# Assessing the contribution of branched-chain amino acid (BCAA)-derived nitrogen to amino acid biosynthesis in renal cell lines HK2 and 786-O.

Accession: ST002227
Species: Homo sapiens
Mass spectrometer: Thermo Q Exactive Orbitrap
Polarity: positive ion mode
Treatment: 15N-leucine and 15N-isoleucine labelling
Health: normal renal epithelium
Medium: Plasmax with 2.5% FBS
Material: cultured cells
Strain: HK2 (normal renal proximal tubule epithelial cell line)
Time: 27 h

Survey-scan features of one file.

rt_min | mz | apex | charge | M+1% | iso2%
10.92 | 242.076 | 1.1e5 | - | - | -
10.92 | 170.128 | 1.1e5 | - | - | -
10.92 | 160.096 | 1.1e5 | - | - | -
10.92 | 430.070 | 1.1e5 | - | - | -
10.92 | 187.999 | 1.0e5 | - | - | -
10.92 | 401.194 | 9.9e4 | - | - | -
10.92 | 385.316 | 9.0e4 | - | - | -
10.92 | 206.102 | 8.8e4 | - | - | -
10.95 | 116.034 | 9.6e5 | - | - | -
10.95 | 88.075 | 7.2e5 | - | - | -
10.95 | 219.097 | 5.6e5 | - | - | -
10.95 | 199.034 | 4.9e5 | - | - | -
10.95 | 89.036 | 4.4e5 | - | - | -
10.95 | 220.018 | 3.4e5 | - | - | -
10.95 | 157.060 | 3.3e5 | - | - | -
10.95 | 175.071 | 3.1e5 | - | - | -
10.95 | 403.192 | 2.3e5 | - | - | -
10.95 | 156.026 | 1.8e5 | - | - | -
10.95 | 432.067 | 1.5e5 | - | - | -
10.95 | 146.081 | 1.4e5 | - | - | -
10.95 | 306.128 | 1.4e5 | - | - | -
10.95 | 239.063 | 1.0e5 | - | - | -
10.95 | 156.101 | 9.0e4 | - | - | -
10.95 | 125.090 | 8.7e4 | - | - | -
10.95 | 334.023 | 8.5e4 | - | - | -
10.97 | 200.102 | 9.7e5 | 1 | 9 | -
10.97 | 178.008 | 8.6e5 | - | - | -
10.97 | 177.100 | 7.3e5 | - | - | -
10.97 | 114.055 | 5.0e5 | - | - | -
10.97 | 133.097 | 4.6e5 | - | - | -
10.97 | 130.097 | 3.0e5 | - | - | -
10.97 | 375.037 | 1.9e5 | - | - | -
10.97 | 351.197 | 1.5e5 | - | - | -
10.97 | 190.049 | 1.3e5 | - | - | -
10.97 | 496.419 | 1.1e5 | - | - | -
10.97 | 128.107 | 9.7e4 | - | - | -
10.97 | 306.245 | 9.4e4 | - | - | -
10.99 | 162.075 | 9.3e5 | - | - | -
10.99 | 387.189 | 7.8e5 | - | - | -
10.99 | 115.086 | 5.6e5 | - | - | -
10.99 | 144.065 | 2.9e5 | - | - | -
10.99 | 141.065 | 2.6e5 | - | - | -
10.99 | 373.179 | 2.3e5 | - | - | -
10.99 | 274.067 | 1.9e5 | - | - | -
10.99 | 89.071 | 1.9e5 | - | - | -
10.99 | 107.070 | 1.8e5 | - | - | -
10.99 | 199.081 | 1.7e5 | - | - | -
10.99 | 136.048 | 1.7e5 | - | - | -
10.99 | 134.039 | 1.5e5 | - | - | -
10.99 | 111.055 | 1.5e5 | - | - | -
10.99 | 128.143 | 1.3e5 | - | - | -
10.99 | 220.066 | 1.2e5 | - | - | -
11.01 | 391.192 | 3.6e5 | - | - | -
11.01 | 160.073 | 3.5e5 | - | - | -
11.01 | 333.027 | 3.3e5 | - | - | -
11.01 | 159.082 | 2.7e5 | - | - | -
11.01 | 179.005 | 2.1e5 | - | - | -
11.01 | 223.095 | 1.5e5 | - | - | -
11.01 | 456.199 | 1.5e5 | - | - | -
11.01 | 103.086 | 1.4e5 | - | - | -
11.01 | 172.133 | 1.3e5 | - | - | -
11.01 | 213.017 | 1.1e5 | - | - | -
11.01 | 159.065 | 9.7e4 | - | - | -
11.01 | 131.081 | 9.4e4 | - | - | -
11.03 | 98.984 | 9.5e5 | - | - | -
11.03 | 246.109 | 5.2e5 | - | - | -
11.03 | 470.142 | 1.8e5 | - | - | -
11.03 | 355.009 | 1.6e5 | - | - | -
11.03 | 132.101 | 1.4e5 | - | - | -
11.03 | 228.268 | 1.3e5 | - | - | -
11.03 | 242.157 | 1.3e5 | - | - | -
11.03 | 364.340 | 1.0e5 | - | - | -
11.03 | 155.117 | 1.0e5 | - | - | -
11.03 | 250.987 | 8.5e4 | - | - | -
11.05 | 285.118 | 5.0e5 | - | - | -
11.05 | 192.032 | 3.9e5 | - | - | -
11.05 | 106.086 | 3.0e5 | - | - | -
11.05 | 298.096 | 2.4e5 | - | - | -
11.05 | 381.102 | 2.3e5 | - | - | -
11.05 | 127.086 | 1.8e5 | - | - | -
11.05 | 388.193 | 1.7e5 | - | - | -
11.05 | 433.202 | 1.5e5 | - | - | -
11.05 | 178.058 | 1.3e5 | - | - | -
11.05 | 155.106 | 1.3e5 | - | - | -
11.05 | 145.097 | 1.2e5 | - | - | -
11.05 | 244.117 | 1.1e5 | - | - | -
11.05 | 400.180 | 9.8e4 | - | - | -
11.05 | 205.085 | 9.1e4 | - | - | -
11.07 | 309.202 | 2.0e5 | - | - | -
11.07 | 128.070 | 1.7e5 | - | - | -
11.07 | 193.094 | 1.5e5 | - | - | -
11.07 | 246.155 | 1.4e5 | - | - | -
11.07 | 157.073 | 1.1e5 | - | - | -
11.07 | 142.116 | 1.1e5 | - | - | -
11.07 | 212.011 | 9.5e4 | - | - | -
11.09 | 88.075 | 6.8e5 | - | - | -
11.09 | 151.096 | 3.6e5 | - | - | -
11.09 | 388.225 | 1.9e5 | - | - | -
11.09 | 81.044 | 1.7e5 | - | - | -
11.09 | 240.170 | 1.5e5 | - | - | -
